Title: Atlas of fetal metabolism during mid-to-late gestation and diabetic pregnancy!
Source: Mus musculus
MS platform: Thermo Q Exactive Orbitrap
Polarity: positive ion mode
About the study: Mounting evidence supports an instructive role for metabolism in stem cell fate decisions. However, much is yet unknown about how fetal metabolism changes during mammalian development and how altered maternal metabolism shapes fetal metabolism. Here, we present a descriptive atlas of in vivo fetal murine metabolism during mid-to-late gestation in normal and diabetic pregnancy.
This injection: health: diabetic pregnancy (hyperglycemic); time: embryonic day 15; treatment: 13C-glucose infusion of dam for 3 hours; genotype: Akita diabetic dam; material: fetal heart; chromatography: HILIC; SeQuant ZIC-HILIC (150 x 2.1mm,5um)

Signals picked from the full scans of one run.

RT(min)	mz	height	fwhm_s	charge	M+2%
4.72	405.1990	2.4e4	157	-	-
4.72	409.0680	2.2e4	22	-	-
4.72	307.0930	2.1e4	16	-	-
4.72	197.9809	2.0e4	19	-	-
4.72	203.8897	1.9e4	22	-	-
4.72	206.1396	1.8e4	19	-	-
4.72	471.1876	1.4e4	26	-	-
4.72	252.1081	1.3e4	16	-	-
4.77	118.0816	1.9e5	19	-	-
4.77	342.3111	1.4e5	32	1	-
4.77	118.1201	1.2e5	13	-	-
4.77	132.1072	1.2e5	42	-	-
4.77	205.1209	8.7e4	35	-	-
4.77	413.3733	5.4e4	48	-	-
4.77	204.0815	4.7e4	19	-	-
4.77	350.1917	4.2e4	26	-	-
4.77	107.9671	3.9e4	29	-	-
4.77	747.2697	3.9e4	35	1	-
4.77	222.1074	3.6e4	29	-	-
4.77	132.1103	3.4e4	32	-	-
4.77	416.0276	2.9e4	99	-	-
4.77	132.1139	2.8e4	29	-	-
4.77	210.0792	2.6e4	45	-	-
4.77	340.2953	2.4e4	22	-	-
4.77	132.2230	2.0e4	32	-	-
4.77	322.1607	1.9e4	25	-	-
4.77	154.0839	1.9e4	29	-	-
4.77	257.0534	1.8e4	32	-	-
4.77	208.1334	1.5e4	16	-	-
4.82	204.0936	1.8e5	19	-	-
4.82	204.1574	1.8e5	29	1	-
4.82	130.0500	1.8e5	32	-	-
4.82	118.0704	1.5e5	22	-	-
4.82	132.0865	1.4e5	29	-	-
4.82	186.1125	1.1e5	67	-	-
4.82	370.2334	9.5e4	48	1	-
4.82	190.0823	8.6e4	19	-	-
4.82	204.0849	7.6e4	42	-	-
4.82	85.0283	7.0e4	13	-	-
4.82	204.1032	6.6e4	19	-	-
